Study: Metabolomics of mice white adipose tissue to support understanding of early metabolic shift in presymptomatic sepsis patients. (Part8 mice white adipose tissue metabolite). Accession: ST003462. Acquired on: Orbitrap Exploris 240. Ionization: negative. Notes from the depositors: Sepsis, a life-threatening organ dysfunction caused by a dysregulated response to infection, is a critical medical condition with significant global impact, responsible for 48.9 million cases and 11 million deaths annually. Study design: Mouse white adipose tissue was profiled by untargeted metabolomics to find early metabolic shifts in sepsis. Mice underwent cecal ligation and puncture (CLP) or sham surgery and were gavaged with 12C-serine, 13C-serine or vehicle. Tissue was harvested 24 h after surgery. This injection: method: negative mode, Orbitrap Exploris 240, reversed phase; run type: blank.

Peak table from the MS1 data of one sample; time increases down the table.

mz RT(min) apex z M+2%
218.868 11.78 2.8e4 - -
216.870 11.79 4.7e4 - -
181.907 11.79 4.2e4 - -
199.851 11.79 4.1e4 - -
178.960 11.79 3.6e4 - -
256.921 11.79 2.7e4 - -
238.858 11.80 3.7e4 - -
437.814 11.80 3.6e4 - -
624.707 11.80 3.4e4 - -
544.818 11.81 4.5e4 - -
417.849 11.81 3.6e4 - -
602.765 11.81 3.2e4 - -
130.939 11.81 2.9e4 - -
738.767 11.82 5.3e4 - -
464.164 11.82 4.5e4 - -
576.863 11.82 4.1e4 - -
117.000 11.82 4.0e4 - -
146.884 11.82 3.8e4 - -
348.839 11.82 3.6e4 - -
466.796 11.82 3.2e4 - -
404.955 11.82 2.9e4 - -
193.997 11.82 2.7e4 - -
178.904 11.83 4.1e4 - -
748.724 11.83 3.5e4 - -
235.827 11.83 2.9e4 - -
410.812 11.84 5.0e4 - -
203.074 11.84 3.5e4 - -
511.817 11.84 3.3e4 - -
860.678 11.84 3.1e4 - -
261.900 11.84 2.5e4 - -
657.749 11.85 5.6e4 - -
365.884 11.85 4.0e4 - -
147.939 11.85 3.6e4 - -
344.864 11.85 3.4e4 - -
408.843 11.85 2.6e4 - -
191.932 11.86 5.5e4 - -
262.858 11.86 3.6e4 - -
157.863 11.86 3.5e4 - -
170.833 11.86 3.4e4 - -
756.741 11.86 3.3e4 - -
147.942 11.86 3.0e4 - -
266.896 11.88 4.5e4 - -
463.890 11.88 4.1e4 - -
455.787 11.88 2.8e4 - -
217.872 11.89 3.2e4 - -
119.033 11.89 2.8e4 - -
264.889 11.89 2.8e4 - -
641.777 11.89 2.6e4 - -
611.718 11.90 2.9e4 - -
690.750 11.90 2.8e4 - -
218.952 11.90 2.7e4 - -
233.890 11.91 4.5e4 - -
598.854 11.91 4.3e4 - -
203.087 11.91 4.0e4 - -
246.908 11.91 3.7e4 - -
204.974 11.91 3.7e4 - -
398.887 11.91 3.6e4 - -
597.790 11.91 3.5e4 - -
320.834 11.91 3.4e4 - -
173.876 11.91 3.3e4 - -
426.103 11.91 3.2e4 - -
237.959 11.91 3.0e4 - -
195.855 11.91 2.6e4 - -
166.994 11.92 3.8e4 - -
321.889 11.92 3.1e4 - -
127.867 11.92 3.0e4 - -
159.008 11.92 2.6e4 - -
251.938 11.93 4.5e4 - -
325.907 11.93 4.0e4 - -
208.977 11.93 3.4e4 - -
130.939 11.93 2.7e4 - -
241.914 11.94 7.1e4 - -
285.853 11.94 3.8e4 - -
621.767 11.94 3.3e4 - -
218.869 11.94 3.3e4 - -
177.952 11.94 2.9e4 - -
102.934 11.95 8.7e4 - -
175.961 11.95 6.8e4 - -
223.951 11.95 4.5e4 - -
276.896 11.95 3.8e4 - -
488.779 11.95 3.6e4 - -
154.974 11.95 3.5e4 - -
147.935 11.95 3.0e4 - -
617.768 11.95 2.8e4 - -
390.873 11.96 5.3e4 - -
480.811 11.96 4.9e4 - -
308.864 11.96 3.6e4 - -
630.765 11.96 3.3e4 - -
209.928 11.96 2.8e4 - -
257.920 11.97 4.2e4 - -
141.936 11.97 4.1e4 - -
519.778 11.97 4.0e4 - -
157.863 11.97 3.3e4 - -
306.908 11.97 3.2e4 - -
187.098 11.97 2.5e4 - -
263.866 11.98 4.9e4 - -
302.874 11.98 4.1e4 - -
257.906 11.98 2.8e4 - -
182.902 12.00 3.9e4 - -
118.993 12.00 3.4e4 - -
